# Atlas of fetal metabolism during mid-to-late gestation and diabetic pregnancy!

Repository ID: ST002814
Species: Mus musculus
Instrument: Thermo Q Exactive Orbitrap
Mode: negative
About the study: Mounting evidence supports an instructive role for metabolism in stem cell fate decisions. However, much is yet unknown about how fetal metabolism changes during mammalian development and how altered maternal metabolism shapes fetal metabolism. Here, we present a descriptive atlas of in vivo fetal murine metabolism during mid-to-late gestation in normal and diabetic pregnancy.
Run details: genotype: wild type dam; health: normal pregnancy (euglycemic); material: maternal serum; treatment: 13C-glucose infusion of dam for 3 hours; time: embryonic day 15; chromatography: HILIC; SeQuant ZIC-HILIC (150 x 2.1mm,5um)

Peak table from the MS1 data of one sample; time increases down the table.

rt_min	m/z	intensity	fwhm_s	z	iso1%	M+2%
5.47	413.044	1.9e4	12	-	-	-
5.53	293.996	1.4e5	41	-	-	-
5.53	435.087	8.9e4	25	1	23	-
5.53	265.043	7.5e4	28	-	-	-
5.53	129.057	4.4e4	28	-	-	-
5.53	190.946	4.3e4	19	-	-	-
5.53	213.000	3.9e4	28	-	-	-
5.53	280.139	3.6e4	25	-	-	-
5.53	433.121	3.2e4	19	-	-	-
5.53	127.075	3.1e4	59	-	-	-
5.53	134.034	2.8e4	28	-	-	-
5.53	117.067	2.8e4	19	-	-	-
5.53	229.031	2.7e4	31	-	-	-
5.53	152.985	2.5e4	19	-	-	-
5.53	224.081	2.4e4	70	-	-	-
5.53	329.086	1.9e4	22	-	-	-
5.53	176.065	1.9e4	22	-	-	-
5.53	185.153	1.4e4	22	-	-	-
5.58	128.070	1.3e5	28	-	-	-
5.58	187.096	1.2e5	31	-	-	-
5.58	116.074	6.5e4	22	-	-	-
5.58	181.035	6.5e4	22	-	-	-
5.58	191.027	6.1e4	25	-	-	-
5.58	191.026	4.8e4	28	-	-	-
5.58	412.108	4.5e4	31	-	-	-
5.58	364.983	4.5e4	25	-	-	-
5.58	116.074	4.1e4	28	-	-	-
5.58	111.007	3.9e4	72	-	-	-
5.58	390.980	3.6e4	31	-	-	-
5.58	454.148	3.3e4	25	-	-	-
5.58	129.023	2.9e4	28	-	-	-
5.58	197.011	2.9e4	28	-	-	-
5.58	359.075	2.7e4	16	-	-	-
5.58	129.013	2.7e4	34	-	-	-
5.58	182.998	2.6e4	34	-	-	-
5.58	373.062	2.4e4	16	-	-	-
5.58	190.982	2.4e4	25	-	-	-
5.58	210.079	2.4e4	68	-	-	-
5.58	129.022	2.4e4	28	-	-	-
5.58	450.946	2.3e4	19	-	-	-
5.58	296.072	2.2e4	22	-	-	-
5.63	172.956	3.0e5	41	-	-	-
5.63	632.170	9.0e4	116	1	46	-
5.63	116.056	8.5e4	25	-	-	-
5.63	165.075	8.0e4	34	-	-	-
5.63	190.989	7.2e4	41	-	-	-
5.63	192.086	4.6e4	25	-	-	-
5.63	397.063	4.3e4	19	-	-	-
5.63	129.001	3.9e4	37	-	-	-
5.63	326.960	3.5e4	25	-	-	-
5.63	134.971	3.1e4	28	-	-	-
5.63	179.020	3.0e4	35	-	-	-
5.63	173.956	2.8e4	82	-	-	-
5.63	327.043	2.7e4	22	-	-	-
5.63	151.024	2.6e4	25	-	-	-
5.63	174.976	2.3e4	12	-	-	-
5.63	116.087	2.1e4	16	-	-	-
5.63	171.040	2.0e4	53	-	-	-
5.63	272.017	1.8e4	16	-	-	-
5.68	233.077	5.8e4	28	-	-	-
5.68	188.938	3.4e4	35	-	-	-
5.68	143.045	2.9e4	25	-	-	-
5.68	166.956	2.4e4	66	-	-	-
5.68	470.007	2.2e4	12	-	-	-
5.68	364.083	2.2e4	19	-	-	-
5.68	257.923	2.1e4	60	-	-	-
5.68	233.102	1.8e4	38	-	-	-
5.68	85.003	1.8e4	66	-	-	-
5.68	290.028	1.8e4	16	-	-	-
5.68	480.138	1.4e4	16	-	-	-
5.73	168.076	4.1e5	28	1	8	-
5.73	184.967	6.4e4	19	-	-	-
5.73	209.089	3.2e4	12	-	-	-
5.73	208.069	2.9e4	13	-	-	-
5.73	217.070	2.8e4	57	-	-	-
5.73	194.939	2.4e4	19	-	-	-
5.73	174.953	2.3e4	28	-	-	-
5.73	140.976	2.1e4	16	-	-	-
5.73	166.045	2.0e4	44	-	-	-
5.73	253.092	2.0e4	16	-	-	-
5.73	197.956	2.0e4	72	-	-	-
5.73	148.032	1.9e4	57	-	-	-
5.73	127.050	1.8e4	50	-	-	-
5.73	129.999	1.8e4	47	-	-	-
5.79	105.018	2.9e5	28	1	10	6
5.79	342.041	3.7e4	22	-	-	-
5.79	160.006	3.6e4	44	-	-	-
5.79	166.021	3.1e4	120	-	-	-
5.79	361.072	2.2e4	16	-	-	-
5.79	784.147	1.9e4	16	-	-	-
5.84	187.107	3.6e5	25	1	8	-
5.84	249.006	3.0e5	25	1	8	-
5.84	217.107	1.7e5	28	1	10	-
5.84	336.897	6.7e4	63	-	-	-
5.84	108.028	4.3e4	25	-	-	-
5.84	302.054	3.1e4	22	-	-	-
5.84	178.016	2.9e4	41	-	-	-
5.84	331.090	2.8e4	13	-	-	-
5.84	135.943	2.4e4	119	-	-	-
5.84	295.113	2.4e4	16	-	-	-
5.84	229.070	1.7e4	47	-	-	-
5.84	335.901	1.6e4	35	-	-	-
5.89	177.039	2.6e5	34	1	11	-
5.89	305.010	1.4e5	31	-	-	-
5.89	153.026	1.3e5	31	-	-	-
5.89	342.132	9.7e4	28	-	-	-
5.89	285.080	8.5e4	19	-	-	-
5.89	115.002	8.2e4	19	-	-	-
5.89	869.709	5.4e4	41	-	-	-
5.89	114.041	4.0e4	22	-	-	-
5.89	402.092	3.5e4	13	-	-	-
5.89	184.952	3.1e4	76	-	-	-
5.89	344.134	3.0e4	13	-	-	-
5.89	114.087	3.0e4	19	-	-	-
5.89	155.000	3.0e4	25	-	-	-
5.89	352.134	3.0e4	22	-	-	-
5.89	308.056	2.8e4	72	-	-	-
5.89	350.075	2.7e4	19	-	-	-
5.89	114.050	2.2e4	13	-	-	-
5.89	250.144	2.2e4	119	-	-	-
5.89	281.013	2.1e4	19	-	-	-
5.89	114.059	2.0e4	16	-	-	-
5.89	114.051	1.8e4	13	-	-	-
5.89	215.102	1.6e4	16	-	-	-
5.89	215.027	1.4e4	16	-	-	-
5.95	151.059	3.0e5	28	1	17	11
5.95	334.101	1.9e5	22	1	15	-
5.95	200.022	1.5e5	25	-	-	-
5.95	263.099	1.4e5	22	-	-	-
5.95	405.102	8.7e4	19	-	-	-
5.95	242.040	8.6e4	38	-	-	-
5.95	594.207	7.2e4	19	-	-	-
5.95	413.135	6.5e4	31	-	-	-
5.95	180.039	5.7e4	16	-	-	-
5.95	356.082	4.7e4	22	-	-	-
5.95	212.022	4.5e4	22	-	-	-
5.95	180.129	4.1e4	31	-	-	-
5.95	401.154	3.8e4	25	-	-	-
5.95	586.176	3.8e4	16	-	-	-
5.95	537.155	3.6e4	13	-	-	-
5.95	545.187	3.4e4	16	-	-	-
5.95	300.025	3.2e4	22	-	-	-
5.95	94.991	3.1e4	116	-	-	-
5.95	369.176	2.4e4	28	-	-	-
5.95	967.233	2.4e4	28	-	-	-
5.95	324.071	2.3e4	22	-	-	-
5.95	154.070	2.2e4	22	-	-	-
5.95	602.239	2.1e4	16	-	-	-
5.95	129.037	2.1e4	51	-	-	-
5.95	251.066	1.8e4	19	-	-	-
5.95	174.945	1.8e4	47	-	-	-
5.95	408.983	1.6e4	16	-	-	-
5.95	227.091	1.5e4	50	-	-	-
6.00	312.119	2.8e5	19	1	14	-
6.00	354.030	2.2e5	28	1	14	8
6.00	399.094	1.1e5	19	-	-	-
6.00	966.677	9.7e4	44	-	-	-
6.00	966.566	9.6e4	38	-	-	-
6.00	220.081	7.0e4	35	-	-	-
6.00	114.018	6.6e4	35	-	-	-
6.00	361.139	6.3e4	19	-	-	-
6.00	218.021	5.4e4	31	-	-	-
6.00	966.121	3.8e4	16	3	278	-
6.00	333.011	3.4e4	22	-	-	-
6.00	94.954	2.9e4	110	-	-	-
6.00	174.076	2.8e4	63	-	-	-
6.00	114.022	2.7e4	19	-	-	-
6.00	181.062	2.6e4	25	-	-	-
6.00	230.995	2.4e4	35	-	-	-
6.00	114.068	2.4e4	22	-	-	-
6.00	301.042	2.2e4	35	-	-	-
6.00	255.034	2.2e4	19	-	-	-
6.00	421.076	1.9e4	19	-	-	-
6.00	337.897	1.6e4	28	-	-	-
6.00	227.022	1.5e4	16	-	-	-
6.05	170.995	2.5e5	78	-	-	-
6.05	277.085	1.5e5	25	1	17	-
6.05	252.108	1.3e5	25	-	-	-
6.05	182.896	1.2e5	32	-	-	-
6.05	229.047	7.0e4	25	-	-	-
6.05	180.092	5.5e4	25	-	-	-
6.05	870.009	4.2e4	28	-	-	-
6.05	184.892	3.9e4	71	-	-	-
6.05	217.082	2.3e4	25	-	-	-
6.05	495.205	2.3e4	12	-	-	-
6.05	244.118	2.3e4	88	-	-	-
6.05	258.014	2.0e4	35	-	-	-
6.05	246.097	1.8e4	22	-	-	-
6.05	141.065	1.8e4	19	-	-	-
6.05	162.039	1.7e4	32	-	-	-
6.05	308.012	1.7e4	38	-	-	-
6.05	107.049	1.6e4	47	-	-	-
6.05	113.059	1.4e4	32	-	-	-
6.10	341.170	2.4e5	19	1	16	-
6.10	132.029	1.4e5	47	-	-	-
6.10	339.191	6.8e4	25	-	-	-
6.10	966.901	6.3e4	31	-	-	-
6.10	215.091	6.1e4	38	-	-	-
6.10	522.243	5.8e4	19	-	-	-
6.10	205.070	5.5e4	28	-	-	-
